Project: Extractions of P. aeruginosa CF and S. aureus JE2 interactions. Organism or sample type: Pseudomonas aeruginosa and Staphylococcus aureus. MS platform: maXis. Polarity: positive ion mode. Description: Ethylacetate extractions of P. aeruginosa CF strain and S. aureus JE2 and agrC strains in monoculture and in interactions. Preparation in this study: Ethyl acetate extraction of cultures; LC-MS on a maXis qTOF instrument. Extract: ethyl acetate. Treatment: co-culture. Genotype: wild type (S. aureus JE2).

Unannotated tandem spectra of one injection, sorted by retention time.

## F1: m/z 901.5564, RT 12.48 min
591.244 100
901.553 85
623.278 36
563.249 35
226.944 32
592.245 32
622.278 25
564.250 23
158.958 19
531.227 19

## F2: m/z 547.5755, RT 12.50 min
545.482 100
547.570 58
268.291 45
226.942 21
545.357 16
544.507 14
269.292 13
368.112 11
216.923 10
480.815 10

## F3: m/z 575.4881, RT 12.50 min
575.490 100
226.944 15
571.895 15
256.238 15
473.217 10
175.949 8
256.282 8
490.936 8
220.925 8
256.259 8

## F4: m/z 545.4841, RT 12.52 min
545.484 100
268.294 23
543.351 18
295.213 12
515.363 11
519.524 11
148.934 11
227.943 10
186.124 10
256.317 10
